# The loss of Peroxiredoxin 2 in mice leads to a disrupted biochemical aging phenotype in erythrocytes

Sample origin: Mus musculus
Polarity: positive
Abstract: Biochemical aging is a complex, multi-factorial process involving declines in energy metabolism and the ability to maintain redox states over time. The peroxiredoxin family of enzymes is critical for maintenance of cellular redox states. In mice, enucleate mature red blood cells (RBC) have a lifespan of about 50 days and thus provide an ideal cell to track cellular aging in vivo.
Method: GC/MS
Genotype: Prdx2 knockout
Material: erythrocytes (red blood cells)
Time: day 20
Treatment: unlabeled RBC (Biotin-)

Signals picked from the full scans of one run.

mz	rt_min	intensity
186.0	3.02	2.0e7
187.9	3.03	3.8e8
238.2	3.03	2.1e7
185.4	3.03	1.2e7
144.5	3.03	1.3e6
236.9	3.04	1.2e6
221.1	3.05	9.8e7
205.1	3.05	6.8e6
220.1	3.05	5.6e6
218.9	3.05	1.4e6
95.1	3.05	1.4e6
217.2	3.05	6.0e5
241.6	3.08	4.0e5
130.1	3.12	4.0e6
144.1	3.12	1.4e6
129.1	3.12	6.0e5
186.9	3.13	3.8e5
151.1	3.14	9.4e5
244.1	3.14	4.2e5
146.2	3.18	7.3e5
147.1	3.18	8.6e6
153.0	3.18	4.5e6
155.0	3.18	1.8e6
66.1	3.18	9.4e5
131.1	3.18	6.8e5
181.1	3.18	6.1e5
117.0	3.18	4.7e5
145.5	3.18	4.6e5
152.2	3.18	9.1e5
93.1	3.18	3.8e5
116.1	3.20	5.2e5
56.1	3.30	1.3e6
144.1	3.30	7.9e5
69.1	3.30	7.0e5
143.1	3.35	5.5e5
147.1	3.37	1.3e7
203.2	3.37	1.3e6
66.1	3.37	7.4e5
114.1	3.37	6.2e5
145.9	3.37	5.7e5
131.0	3.37	5.6e5
52.1	3.37	3.7e5
146.3	3.37	9.0e5
145.5	3.37	4.0e5
58.1	3.39	9.9e6
101.1	3.39	8.1e6
86.1	3.39	3.8e6
57.1	3.39	7.0e5
56.1	3.40	7.8e5
73.0	3.41	3.0e7
144.1	3.41	1.4e7
159.1	3.41	9.6e6
75.0	3.41	8.2e6
102.1	3.41	5.2e6
74.1	3.41	4.3e6
158.1	3.41	3.8e6
69.0	3.41	3.6e6
59.1	3.41	2.4e6
143.1	3.41	1.8e6
100.1	3.41	1.4e6
68.1	3.41	1.2e6
142.1	3.41	7.0e5
64.4	3.41	6.2e5
131.1	3.41	5.6e5
61.1	3.41	5.6e5
114.9	3.41	5.2e5
70.0	3.41	2.4e7
116.1	3.41	6.0e6
55.1	3.41	6.8e5
60.1	3.41	5.0e5
156.8	3.41	4.0e5
130.1	3.45	6.0e6
158.2	3.45	7.6e5
59.1	3.45	5.4e5
129.3	3.45	5.0e5
129.6	3.49	5.7e5
116.2	3.49	4.0e5
171.5	3.49	3.9e5
174.1	3.50	2.6e7
73.0	3.50	2.1e7
100.0	3.50	1.9e7
59.1	3.50	6.7e6
86.1	3.50	4.3e6
130.0	3.50	2.6e6
173.1	3.50	2.1e6
99.0	3.50	1.3e6
189.2	3.50	1.3e6
131.1	3.50	1.1e6
172.1	3.50	1.1e6
117.1	3.50	9.5e5
114.1	3.50	7.4e5
58.2	3.50	7.1e5
85.1	3.50	5.7e5
79.8	3.50	4.6e5
172.3	3.50	8.3e5
98.1	3.50	3.9e5
56.1	3.52	1.6e7
71.1	3.52	6.8e6
113.0	3.52	4.8e6
70.1	3.52	2.3e6
54.1	3.52	8.0e5
55.1	3.52	5.9e5
112.1	3.52	3.7e5
163.1	3.53	1.9e6
170.0	3.54	5.9e5
171.1	3.54	5.7e6
78.0	3.54	4.4e5
143.1	3.55	2.7e6
170.5	3.55	1.3e6
157.2	3.55	2.6e6
73.0	3.56	9.9e7
144.1	3.56	8.8e7
158.1	3.56	3.0e7
59.1	3.56	1.2e7
70.1	3.56	5.4e6
102.1	3.56	5.3e6
100.1	3.56	4.5e6
142.3	3.56	3.4e6
58.1	3.56	2.6e6
86.1	3.56	2.4e6
57.1	3.56	2.3e6
98.1	3.56	2.3e6
71.1	3.56	1.8e6
114.1	3.56	1.7e6
55.1	3.56	1.3e6
84.1	3.56	1.3e6
101.1	3.56	1.1e6
128.1	3.56	1.0e6
64.5	3.56	1.0e6
173.2	3.56	8.4e5
116.1	3.56	6.7e5
99.1	3.56	6.4e5
69.1	3.56	6.3e5
130.0	3.56	5.6e5
115.1	3.56	4.9e5
87.1	3.56	4.7e5
85.2	3.56	4.3e5
54.1	3.56	3.9e5
68.1	3.56	3.8e5
141.5	3.56	1.4e6
156.2	3.56	1.4e6
87.1	3.66	4.1e6
58.1	3.66	3.7e6
71.2	3.66	7.5e5
72.1	3.66	5.2e6
73.0	3.67	8.7e6
130.1	3.67	5.6e6
158.2	3.67	1.3e6
129.4	3.67	1.2e6
59.1	3.67	6.6e5
116.0	3.67	4.6e5
280.4	3.69	6.0e5
281.1	3.69	1.3e7
265.1	3.69	1.5e6
207.1	3.69	1.5e6
280.0	3.69	1.1e6
249.0	3.69	1.0e6
191.1	3.69	9.8e5
193.1	3.69	8.0e5
133.0	3.69	7.2e5
278.9	3.69	4.8e5
221.1	3.71	3.3e6
222.1	3.71	9.0e5
223.2	3.71	5.0e5
263.2	3.71	4.6e5
126.1	3.87	4.4e5
72.1	3.88	1.6e6
86.1	3.88	1.3e6
56.1	3.88	6.6e5
69.0	3.88	5.2e5
58.1	3.88	5.2e6
115.1	3.88	1.1e6
100.1	3.88	4.4e5
129.1	3.95	3.7e5
75.0	3.96	1.2e6
72.5	3.99	5.6e5
145.3	4.07	4.9e5
73.0	4.08	1.9e7
147.1	4.08	1.3e7
151.1	4.08	2.6e6
262.2	4.08	2.5e6
174.1	4.08	2.4e6
77.1	4.08	1.7e6
100.0	4.08	1.6e6
131.0	4.08	1.3e6
266.1	4.08	1.1e6
146.2	4.08	8.0e5
168.1	4.08	5.2e5
150.1	4.08	4.9e5
133.1	4.08	4.9e5
59.1	4.08	4.5e5
145.7	4.08	9.8e5
221.1	4.08	8.0e5
158.1	4.08	5.3e5
207.1	4.15	1.1e6
86.2	4.22	1.1e6
207.1	4.31	1.2e6
130.1	4.34	2.0e6
174.2	4.34	1.8e6
173.5	4.34	4.6e5
